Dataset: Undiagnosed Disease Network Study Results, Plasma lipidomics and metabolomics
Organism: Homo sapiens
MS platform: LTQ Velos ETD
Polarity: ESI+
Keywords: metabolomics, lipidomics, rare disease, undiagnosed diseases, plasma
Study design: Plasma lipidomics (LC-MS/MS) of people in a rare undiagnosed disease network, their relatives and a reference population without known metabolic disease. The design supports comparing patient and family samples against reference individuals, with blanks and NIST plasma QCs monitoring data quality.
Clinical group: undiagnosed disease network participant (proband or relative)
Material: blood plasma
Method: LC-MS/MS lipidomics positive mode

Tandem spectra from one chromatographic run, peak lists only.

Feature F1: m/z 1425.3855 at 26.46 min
- 147.0652 (489)
- 149.0445 (711)
- 207.0320 (397)
- 221.0840 (1000)
- 225.0424 (630)
- 239.0938 (212)
- 266.9986 (364)
- 281.0509 (958)
- 282.0511 (274)
- 285.0087 (326)
- 299.0605 (417)
- 341.0174 (718)
- 342.0181 (234)
- 355.0688 (639)
- 356.0689 (178)
- 359.0290 (373)
- 360.0317 (147)
- 400.9818 (163)

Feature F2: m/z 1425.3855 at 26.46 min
- 147.0655 (337)
- 149.0444 (617)
- 207.0308 (361)
- 221.0839 (775)
- 225.0421 (609)
- 239.0951 (150)
- 266.9989 (295)
- 281.0504 (1000)
- 285.0089 (269)
- 299.0611 (349)
- 326.9642 (168)
- 341.0168 (666)
- 342.0160 (140)
- 355.0685 (504)
- 356.0704 (172)
- 359.0277 (260)
- 400.9833 (169)
- 415.0325 (158)

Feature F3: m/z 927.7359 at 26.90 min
- 597.4639 (319)
- 598.4581 (52)
- 601.5029 (58)
- 621.4606 (68)
- 623.4672 (852)
- 624.4610 (138)
- 625.4937 (63)
- 645.4424 (705)
- 646.5577 (146)
- 647.4797 (1000)
- 648.4504 (166)
- 649.4894 (64)
- 671.4766 (523)
- 672.4640 (90)
- 673.5358 (42)
- 909.7484 (54)

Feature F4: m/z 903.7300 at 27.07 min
- 599.5532 (53)
- 601.5062 (110)
- 602.5464 (43)
- 603.4766 (54)
- 621.4871 (713)
- 622.6509 (55)
- 623.4628 (1000)
- 624.4230 (56)
- 625.4661 (86)
- 885.7990 (103)

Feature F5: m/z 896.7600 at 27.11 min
- 311.1202 (59)
- 313.1823 (79)
- 549.4204 (214)
- 551.3984 (1000)
- 575.4286 (377)
- 577.4421 (637)
- 597.4105 (143)
- 599.4084 (131)
- 601.4125 (61)
- 623.3967 (395)
- 861.5604 (60)
- 879.6412 (760)

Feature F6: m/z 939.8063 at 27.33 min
- 95.0849 (1000)
- 107.0844 (883)
- 128.9534 (634)
- 233.7407 (716)
- 338.3066 (730)
- 391.7389 (641)
- 435.6716 (754)
- 538.2404 (674)

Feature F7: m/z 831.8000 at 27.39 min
- 95.0851 (52)
- 225.2212 (56)
- 523.4709 (124)
- 524.4747 (373)
- 525.4778 (352)
- 570.5467 (190)
- 571.5497 (785)
- 572.5531 (1000)

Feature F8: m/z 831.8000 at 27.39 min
- 523.4509 (108)
- 524.4412 (355)
- 525.4152 (344)
- 570.5716 (260)
- 571.5306 (856)
- 572.4835 (1000)
- 814.7693 (106)

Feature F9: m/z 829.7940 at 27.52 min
- 95.0851 (67)
- 109.1008 (46)
- 225.2208 (103)
- 272.2960 (76)
- 523.4711 (453)
- 570.5458 (1000)

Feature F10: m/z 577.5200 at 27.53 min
- 123.0127 (104)
- 135.0147 (157)
- 137.0353 (99)
- 149.0484 (126)
- 151.0530 (93)
- 163.0710 (83)
- 165.0956 (90)
- 239.1707 (472)
- 247.1902 (259)
- 263.1797 (137)
- 264.1945 (159)
- 265.1938 (1000)
- 313.2027 (249)
- 314.2032 (84)
- 319.2126 (149)
- 320.2116 (240)
- 321.2161 (185)
- 503.4161 (130)

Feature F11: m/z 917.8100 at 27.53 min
- 578.4623 (349)
- 597.5597 (239)
- 601.4438 (379)
- 611.5934 (189)
- 613.5515 (607)
- 621.4570 (354)
- 625.5342 (164)
- 635.4686 (1000)
- 638.4305 (167)
- 639.6061 (211)
- 647.4695 (952)
- 648.6450 (265)
- 649.5246 (407)
- 661.4489 (175)
- 662.2928 (267)
- 857.8174 (349)
- 900.2889 (524)
- 901.0770 (183)

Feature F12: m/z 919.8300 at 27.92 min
- 541.4459 (116)
- 577.5920 (104)
- 578.6836 (76)
- 580.5606 (55)
- 596.6185 (49)
- 603.5670 (102)
- 618.5513 (60)
- 635.6398 (117)
- 636.7325 (75)
- 637.6669 (368)
- 649.6151 (52)
- 657.7791 (100)
- 829.6391 (54)
- 863.8932 (55)
- 884.6281 (87)
- 901.9102 (129)
- 902.7427 (97)
- 919.8333 (1000)

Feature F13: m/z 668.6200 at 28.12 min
- 369.2858 (460)
- 370.2781 (1000)
- 371.2819 (767)
- 651.4812 (51)

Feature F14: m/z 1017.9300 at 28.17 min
- 369.2791 (1000)
- 493.4001 (80)
- 565.5013 (58)
- 647.5299 (230)
- 649.5152 (524)

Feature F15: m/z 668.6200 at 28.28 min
- 369.3699 (513)
- 370.3315 (1000)
- 371.3073 (875)
- 651.5902 (98)

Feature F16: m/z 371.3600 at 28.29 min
- 135.0035 (522)
- 136.0127 (470)
- 148.0440 (545)
- 149.0529 (452)
- 161.1036 (501)
- 162.0989 (692)
- 190.2184 (531)
- 204.1913 (588)
- 216.1469 (447)
- 234.2912 (593)
- 244.1954 (1000)
- 245.2147 (723)
- 258.2554 (530)
- 259.2369 (599)
- 260.2419 (537)
- 274.3110 (415)
- 288.2692 (516)
- 289.3626 (490)

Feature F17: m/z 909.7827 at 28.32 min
- 599.4205 (110)
- 603.5054 (62)
- 605.5071 (123)
- 625.4807 (633)
- 626.5523 (104)
- 627.4850 (1000)
- 628.4404 (127)
- 653.4966 (148)

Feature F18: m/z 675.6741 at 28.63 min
- 305.2217 (703)
- 306.2139 (1000)
- 307.2141 (335)
- 370.3089 (54)
- 371.3433 (55)

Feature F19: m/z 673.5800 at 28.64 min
- 147.1167 (40)
- 161.1321 (46)
- 305.2444 (907)
- 306.2479 (142)
- 369.3508 (175)
- 370.3544 (46)
- 673.5883 (1000)

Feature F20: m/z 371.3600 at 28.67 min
- 134.9985 (375)
- 148.0137 (373)
- 149.0253 (387)
- 162.0320 (400)
- 176.0623 (408)
- 190.0997 (380)
- 204.0826 (395)
- 216.0944 (512)
- 230.1257 (408)
- 234.1389 (382)
- 243.1231 (497)
- 244.1311 (1000)
- 245.1337 (415)
- 258.1414 (754)
- 259.1629 (400)
- 260.2327 (707)
- 274.1630 (518)
- 288.1994 (498)

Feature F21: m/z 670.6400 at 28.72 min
- 303.2493 (1000)
- 369.3361 (132)
- 370.4305 (214)
- 371.4202 (153)
- 652.5826 (84)

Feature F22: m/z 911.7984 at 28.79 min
- 599.4977 (99)
- 601.5115 (24)
- 605.5317 (68)
- 607.5579 (34)
- 627.5394 (563)
- 628.5258 (43)
- 629.5261 (255)
- 655.5317 (125)
- 911.8118 (1000)

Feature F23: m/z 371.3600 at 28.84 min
- 95.0850 (19)
- 110.1042 (14)
- 123.1164 (14)
- 135.1167 (17)
- 136.1198 (19)
- 147.1163 (22)
- 148.1198 (24)
- 149.1313 (15)
- 150.1355 (20)
- 161.1323 (16)
- 162.1351 (21)
- 176.1511 (15)
- 216.1826 (23)
- 244.2137 (21)
- 258.2293 (18)
- 260.2450 (22)
- 261.2480 (20)
- 371.3576 (1000)

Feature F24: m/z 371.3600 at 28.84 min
- 135.0008 (565)
- 136.0407 (622)
- 147.0627 (522)
- 148.0387 (615)
- 161.0722 (566)
- 162.0710 (892)
- 190.1149 (564)
- 204.1523 (614)
- 216.2261 (493)
- 234.1852 (540)
- 235.1875 (635)
- 244.1836 (1000)
- 245.2737 (697)
- 258.2160 (619)
- 259.2834 (585)
- 260.1829 (717)
- 288.2551 (588)
- 289.2385 (566)

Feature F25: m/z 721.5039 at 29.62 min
- 351.1577 (286)
- 352.3480 (174)
- 353.2958 (395)
- 397.2754 (360)
- 399.0748 (203)
- 578.8598 (236)
- 581.2513 (204)
- 594.4176 (263)
- 595.2974 (433)
- 597.4636 (590)
- 598.2899 (207)
- 606.4734 (176)
- 636.1472 (691)
- 661.5812 (237)
- 663.6309 (590)
- 684.3462 (368)
- 703.4885 (1000)
- 704.5269 (498)

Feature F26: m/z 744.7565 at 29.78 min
- 446.7778 (57)
- 447.4503 (205)
- 473.1853 (53)
- 543.6519 (69)
- 663.0082 (41)
- 702.4720 (57)
- 726.5301 (163)
- 727.6534 (1000)

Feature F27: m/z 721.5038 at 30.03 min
- 351.2388 (217)
- 352.2910 (236)
- 353.3040 (175)
- 397.3953 (365)
- 493.2968 (326)
- 581.3091 (181)
- 591.9700 (188)
- 595.4089 (352)
- 597.5397 (807)
- 605.8578 (214)
- 636.3179 (1000)
- 661.5294 (276)
- 663.4559 (226)
- 664.2261 (192)
- 685.4288 (375)
- 702.4554 (420)
- 703.7683 (910)
- 704.8104 (214)

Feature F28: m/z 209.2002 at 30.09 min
- 100.0987 (110)
- 136.0959 (54)
- 139.0140 (471)
- 149.0032 (1000)
- 153.0895 (133)
- 167.0808 (298)
- 182.1228 (470)
- 191.0016 (711)

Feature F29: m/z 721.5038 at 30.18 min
- 352.2617 (148)
- 353.2357 (218)
- 397.3002 (231)
- 403.3256 (120)
- 467.0369 (160)
- 594.4723 (202)
- 595.4731 (293)
- 597.5893 (345)
- 601.7723 (266)
- 604.0189 (257)
- 606.1339 (251)
- 636.1828 (1000)
- 637.1028 (255)
- 661.6231 (282)
- 663.4641 (177)
- 702.5168 (147)
- 703.5952 (584)
- 713.1522 (143)

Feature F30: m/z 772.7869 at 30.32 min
- 475.3571 (302)
- 492.5038 (49)
- 755.7072 (1000)

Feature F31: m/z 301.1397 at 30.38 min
- 159.1264 (122)
- 162.8711 (88)
- 167.2077 (52)
- 187.1996 (185)
- 197.1673 (136)
- 237.1125 (110)
- 240.2323 (532)
- 241.0902 (426)
- 243.2087 (164)
- 245.1179 (1000)
- 254.8012 (68)
- 273.0976 (62)
- 283.2872 (475)

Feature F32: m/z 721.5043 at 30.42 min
- 184.1890 (202)
- 352.3780 (279)
- 353.2906 (230)
- 354.1874 (238)
- 388.4680 (198)
- 397.2382 (347)
- 442.2528 (173)
- 443.2604 (178)
- 595.3646 (290)
- 597.4180 (526)
- 613.2745 (245)
- 635.6002 (277)
- 636.4691 (1000)
- 662.0781 (689)
- 663.3120 (383)
- 702.4506 (310)
- 703.5121 (537)
- 704.5095 (263)

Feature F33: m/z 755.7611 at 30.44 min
- 279.2658 (414)
- 293.1588 (374)
- 389.4293 (260)
- 433.3428 (378)
- 447.4254 (318)
- 461.5333 (227)
- 475.5232 (232)
- 503.3375 (460)
- 517.4994 (725)
- 531.5187 (1000)
- 545.5269 (782)
- 559.5266 (708)
- 573.5851 (315)
- 585.6731 (301)
- 599.6768 (467)
- 657.6461 (476)
- 671.7341 (564)
- 737.8799 (336)

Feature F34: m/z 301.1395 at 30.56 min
- 171.0760 (212)
- 179.0692 (116)
- 201.0161 (64)
- 202.2114 (192)
- 215.9719 (119)
- 242.1559 (193)
- 243.0890 (116)
- 244.0007 (80)
- 245.1573 (1000)
- 248.1734 (69)
- 265.9818 (275)
- 273.0416 (70)
- 283.1118 (92)
- 284.1742 (51)

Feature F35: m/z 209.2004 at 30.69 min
- 139.0595 (268)
- 148.9288 (1000)
- 153.1491 (105)
- 165.8928 (66)
- 167.0375 (404)
- 168.1532 (41)
- 182.1486 (411)
- 191.0179 (574)

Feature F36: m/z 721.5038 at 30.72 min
- 99.0497 (701)
- 155.9519 (775)
- 171.1186 (740)
- 172.0998 (817)
- 227.0958 (742)
- 255.8917 (801)
- 276.1195 (801)
- 319.8524 (849)
- 348.2883 (910)
- 355.8954 (842)
- 367.1698 (772)
- 452.4459 (864)
- 482.3298 (748)
- 497.1794 (773)
- 637.4862 (1000)
- 682.2962 (772)
- 689.1855 (795)

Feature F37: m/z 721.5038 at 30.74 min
- 184.1762 (249)
- 353.2123 (307)
- 397.2960 (351)
- 443.3502 (247)
- 578.0555 (274)
- 579.0919 (212)
- 595.3979 (444)
- 597.5816 (613)
- 598.4083 (631)
- 636.2947 (1000)
- 637.0192 (220)
- 639.0369 (548)
- 651.6508 (349)
- 661.3678 (942)
- 663.6674 (574)
- 703.0902 (865)
- 703.8206 (532)
- 704.5046 (461)

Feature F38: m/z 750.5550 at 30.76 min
- 390.2444 (48)
- 392.2007 (48)
- 594.6527 (42)
- 607.4143 (141)
- 626.5339 (133)
- 632.1512 (102)
- 663.3334 (1000)
- 664.5334 (94)
- 665.4606 (89)
- 691.5486 (54)
- 692.5475 (183)
- 693.3083 (76)
- 700.1736 (42)
- 707.3648 (73)
- 730.0011 (75)
- 732.0933 (48)
- 733.4503 (72)
- 750.5478 (638)

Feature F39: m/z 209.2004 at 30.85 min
- 100.0092 (81)
- 139.0251 (251)
- 148.9199 (1000)
- 152.8243 (82)
- 166.9497 (405)
- 182.0884 (372)
- 191.0361 (747)

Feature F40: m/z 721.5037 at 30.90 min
- 371.0565 (29)
- 397.3339 (61)
- 442.1345 (32)
- 503.8171 (36)
- 589.4838 (35)
- 594.4943 (30)
- 597.4717 (122)
- 602.9083 (32)
- 605.1417 (143)
- 636.3849 (160)
- 637.3111 (60)
- 639.2774 (63)
- 661.4963 (82)
- 663.2621 (51)
- 675.9226 (36)
- 686.2057 (31)
- 703.7571 (74)
- 721.4947 (1000)

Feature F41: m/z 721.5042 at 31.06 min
- 184.1064 (256)
- 397.2307 (564)
- 449.3721 (227)
- 524.3315 (270)
- 529.4975 (264)
- 578.8468 (253)
- 580.5695 (229)
- 594.3669 (373)
- 595.4340 (509)
- 597.7051 (465)
- 604.0219 (476)
- 620.0657 (294)
- 636.3561 (1000)
- 638.8387 (252)
- 661.5943 (273)
- 663.1487 (718)
- 702.6343 (248)
- 703.7610 (665)

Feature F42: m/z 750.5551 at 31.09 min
- 607.2845 (91)
- 626.5285 (97)
- 634.0701 (56)
- 652.4198 (62)
- 663.3612 (1000)
- 664.5285 (91)
- 665.1597 (99)
- 691.7404 (54)
- 692.5257 (63)
- 714.9619 (51)
- 732.7017 (132)
- 750.5455 (580)

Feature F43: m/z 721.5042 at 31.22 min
- 397.3168 (1000)
- 578.1767 (173)
- 594.1873 (199)
- 595.2327 (263)
- 597.4944 (273)
- 602.8015 (237)
- 605.5941 (200)
- 636.2288 (754)
- 637.3293 (216)
- 660.3084 (192)
- 661.4139 (785)
- 663.0408 (410)
- 663.8942 (361)
- 679.0919 (204)
- 690.9163 (239)
- 702.5502 (229)
- 703.5869 (562)
- 712.7876 (272)

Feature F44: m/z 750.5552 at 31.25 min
- 607.3654 (237)
- 626.4637 (197)
- 633.1331 (58)
- 634.7404 (47)
- 663.2391 (1000)
- 664.0589 (69)
- 664.9169 (49)
- 690.8849 (89)
- 692.4750 (294)
- 693.2252 (75)
- 706.6129 (44)
- 732.2238 (64)
- 733.2130 (102)

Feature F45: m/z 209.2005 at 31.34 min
- 100.1338 (117)
- 121.0687 (46)
- 123.9643 (53)
- 139.0547 (358)
- 148.9689 (1000)
- 153.1072 (60)
- 166.9743 (498)
- 182.1704 (342)
- 189.9975 (100)
- 191.0738 (689)

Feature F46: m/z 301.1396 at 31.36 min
- 105.0149 (49)
- 129.0629 (120)
- 144.9434 (233)
- 158.8006 (127)
- 171.0957 (86)
- 179.0002 (54)
- 225.1355 (67)
- 245.0493 (1000)
- 257.1250 (57)
- 283.0809 (250)
- 289.9959 (207)

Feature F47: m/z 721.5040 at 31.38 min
- 352.1181 (37)
- 397.3231 (96)
- 462.1236 (50)
- 567.1571 (37)
- 595.3147 (50)
- 597.6118 (101)
- 605.2012 (61)
- 606.0169 (37)
- 635.9280 (138)
- 636.6990 (131)
- 661.3491 (146)
- 662.5208 (66)
- 663.6186 (63)
- 678.0905 (56)
- 685.2682 (42)
- 703.7197 (157)
- 704.3986 (94)
- 721.5078 (1000)

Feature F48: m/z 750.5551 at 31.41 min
- 390.3349 (45)
- 473.6539 (54)
- 607.5565 (78)
- 626.7282 (180)
- 634.2380 (49)
- 635.0403 (123)
- 650.3261 (101)
- 663.4640 (1000)
- 665.0153 (168)
- 665.7863 (58)
- 667.9541 (73)
- 669.1554 (56)
- 690.3597 (84)
- 692.6314 (287)
- 706.1647 (61)
- 732.0282 (43)
- 732.8620 (154)
- 733.8378 (64)

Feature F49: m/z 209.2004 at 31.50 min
- 139.0835 (263)
- 148.9141 (1000)
- 152.0789 (47)
- 153.0808 (80)
- 166.9993 (407)
- 182.1884 (322)
- 190.0603 (41)
- 190.9868 (757)

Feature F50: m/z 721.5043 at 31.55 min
- 217.0833 (41)
- 353.2765 (42)
- 397.3378 (96)
- 442.3635 (39)
- 443.1868 (43)
- 577.2546 (41)
- 597.4109 (85)
- 605.7850 (52)
- 635.7652 (99)
- 636.4402 (185)
- 639.8882 (83)
- 651.4484 (42)
- 660.7889 (39)
- 661.4343 (53)
- 685.3453 (87)
- 703.6154 (161)
- 704.5112 (99)
- 721.5014 (1000)

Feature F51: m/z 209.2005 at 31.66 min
- 100.0963 (136)
- 138.9742 (288)
- 148.9487 (1000)
- 152.1156 (87)
- 167.0580 (406)
- 182.1976 (317)
- 190.9782 (565)

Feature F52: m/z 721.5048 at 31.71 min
- 397.2999 (615)
- 465.4803 (297)
- 521.3378 (282)
- 579.2081 (265)
- 581.3571 (437)
- 595.5077 (425)
- 597.5731 (347)
- 636.2431 (1000)
- 639.1923 (281)
- 644.4969 (337)
- 660.8329 (868)
- 662.4423 (295)
- 663.4157 (693)
- 685.2370 (404)
- 691.3284 (258)
- 702.9291 (419)
- 703.6512 (902)
- 704.5939 (690)

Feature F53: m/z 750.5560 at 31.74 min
- 437.2596 (58)
- 513.0623 (58)
- 517.3116 (58)
- 552.3713 (47)
- 557.1578 (59)
- 607.3813 (205)
- 621.4062 (57)
- 626.6671 (203)
- 633.2822 (59)
- 663.4072 (1000)
- 665.0953 (95)
- 690.4965 (94)
- 691.4906 (94)
- 692.5027 (232)
- 708.4556 (45)
- 715.6115 (161)
- 732.5974 (81)
- 733.5602 (47)

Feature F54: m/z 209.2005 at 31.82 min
- 100.1228 (173)
- 139.0489 (332)
- 148.9667 (1000)
- 152.1537 (46)
- 167.0156 (568)
- 182.1802 (463)
- 191.0663 (782)

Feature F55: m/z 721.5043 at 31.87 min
- 397.2791 (786)
- 443.2584 (288)
- 580.3048 (223)
- 595.3635 (441)
- 597.5939 (396)
- 600.5346 (182)
- 603.0790 (246)
- 604.8972 (364)
- 622.8485 (175)
- 635.4677 (226)
- 636.2410 (717)
- 637.0696 (353)
- 638.9604 (194)
- 661.5862 (1000)
- 663.3779 (505)
- 665.4702 (189)
- 685.4739 (214)
- 703.6006 (380)

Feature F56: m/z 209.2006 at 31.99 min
- 100.1333 (102)
- 139.0316 (350)
- 148.9640 (1000)
- 153.1069 (50)
- 166.8603 (376)
- 168.0280 (103)
- 182.1214 (370)
- 190.9741 (675)

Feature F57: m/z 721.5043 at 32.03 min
- 397.2836 (786)
- 442.3459 (277)
- 575.5892 (213)
- 594.3368 (507)
- 595.4171 (276)
- 597.4901 (961)
- 627.5496 (211)
- 635.7339 (205)
- 636.7565 (648)
- 639.0400 (342)
- 639.7227 (237)
- 660.9924 (203)
- 661.6863 (352)
- 663.0906 (522)
- 702.6615 (339)
- 703.6503 (1000)
- 704.3439 (489)
- 705.4782 (429)

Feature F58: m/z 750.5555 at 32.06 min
- 479.1812 (42)
- 607.1446 (86)
- 626.6026 (215)
- 643.4297 (59)
- 663.4036 (1000)
- 665.1371 (55)
- 665.9322 (63)
- 669.0308 (58)
- 690.5479 (136)
- 692.4462 (105)
- 714.5344 (62)
- 715.4257 (44)
- 732.7130 (99)

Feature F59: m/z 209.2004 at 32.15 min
- 100.0860 (63)
- 139.0115 (331)
- 148.9469 (1000)
- 152.1646 (46)
- 166.9946 (430)
- 182.1586 (257)
- 190.9024 (608)

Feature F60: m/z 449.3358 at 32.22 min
- 142.0417 (140)
- 254.8844 (195)
- 271.1081 (162)
- 284.9822 (286)
- 291.1673 (168)
- 331.9590 (273)
- 364.3915 (200)
- 365.1286 (161)
- 366.0774 (227)
- 367.1017 (183)
- 371.2037 (201)
- 389.1470 (394)
- 390.1305 (223)
- 391.2734 (406)
- 392.2210 (137)
- 406.2775 (169)
- 431.2729 (1000)
- 432.1042 (202)
